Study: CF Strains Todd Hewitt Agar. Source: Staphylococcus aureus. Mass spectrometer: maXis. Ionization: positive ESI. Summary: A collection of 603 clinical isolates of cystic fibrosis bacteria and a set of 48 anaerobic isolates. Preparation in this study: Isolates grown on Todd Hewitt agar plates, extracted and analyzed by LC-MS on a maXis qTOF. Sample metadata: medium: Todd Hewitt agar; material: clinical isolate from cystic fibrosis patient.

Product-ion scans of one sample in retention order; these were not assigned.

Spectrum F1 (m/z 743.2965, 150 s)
mz_array = np.array([126.0556, 168.0661, 204.0901, 205.1023, 210.0754, 228.0857, 318.1198, 319.1241, 320.1198, 336.1279])
intensity_array = np.array([37, 31, 7, 8, 15, 18, 100, 17, 8, 9])

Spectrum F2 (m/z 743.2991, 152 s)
mz_array = np.array([126.0550, 138.0522, 168.0653, 169.0677, 204.0880, 210.0792, 228.0859, 318.1195, 319.1253, 521.1945])
intensity_array = np.array([14, 14, 28, 8, 6, 7, 17, 100, 10, 12])

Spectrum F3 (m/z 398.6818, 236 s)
mz_array = np.array([116.0730, 120.0812, 230.1094, 254.1700, 275.1316, 285.1278, 326.1440, 326.6511, 336.1326, 349.1426])
intensity_array = np.array([25, 26, 25, 19, 19, 21, 100, 22, 18, 60])

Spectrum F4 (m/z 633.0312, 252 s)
mz_array = np.array([116.0711, 213.0915, 213.1234, 214.1250, 226.1246, 229.1521, 230.1142, 244.1283, 337.2210, 453.2356])
intensity_array = np.array([19, 21, 100, 19, 20, 24, 86, 26, 20, 19])

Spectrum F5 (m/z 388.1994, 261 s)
mz_array = np.array([108.0555, 120.0807, 149.0237, 171.1480, 214.1053, 215.1566, 234.1381, 361.6615, 368.6754, 386.1739])
intensity_array = np.array([45, 45, 88, 59, 45, 45, 48, 100, 64, 94])

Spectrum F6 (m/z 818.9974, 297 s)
mz_array = np.array([116.0761, 133.0892, 211.1568, 212.1488, 433.6847, 458.5049, 473.2783, 474.2702, 572.3451, 646.3678])
intensity_array = np.array([16, 20, 15, 16, 16, 16, 100, 30, 25, 14])

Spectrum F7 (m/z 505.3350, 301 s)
mz_array = np.array([102.0533, 107.0492, 131.0021, 278.1390, 321.1318, 339.2163, 345.2622, 388.9770, 433.0021, 505.3328])
intensity_array = np.array([10, 11, 11, 12, 11, 11, 11, 11, 16, 100])

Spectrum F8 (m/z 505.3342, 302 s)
mz_array = np.array([107.0883, 115.9776, 145.0495, 177.2264, 262.9748, 269.1094, 326.9933, 360.1728, 362.1902, 505.3347])
intensity_array = np.array([12, 11, 11, 11, 10, 11, 13, 11, 11, 100])

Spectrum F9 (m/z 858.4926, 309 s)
mz_array = np.array([195.0955, 230.1092, 342.1711, 376.2210, 473.2742, 474.2769, 496.3047, 594.3113, 630.1157, 687.4006])
intensity_array = np.array([17, 17, 25, 18, 100, 40, 19, 18, 20, 18])

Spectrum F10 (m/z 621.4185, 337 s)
mz_array = np.array([166.9864, 211.0619, 212.1057, 230.2456, 327.9652, 367.1754, 459.3661, 540.0016, 574.2759, 621.4172])
intensity_array = np.array([12, 9, 10, 11, 10, 9, 10, 10, 12, 100])

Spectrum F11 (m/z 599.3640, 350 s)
mz_array = np.array([157.0083, 187.0991, 199.1762, 297.0353, 299.2566, 301.1101, 339.9490, 353.1039, 357.0145, 450.0650])
intensity_array = np.array([15, 11, 11, 13, 100, 17, 15, 13, 11, 12])

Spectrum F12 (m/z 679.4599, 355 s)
mz_array = np.array([155.1160, 233.1958, 261.1472, 296.2618, 349.2188, 392.7503, 409.9781, 519.2018, 581.1272, 679.4626])
intensity_array = np.array([10, 11, 12, 10, 10, 9, 9, 10, 9, 100])
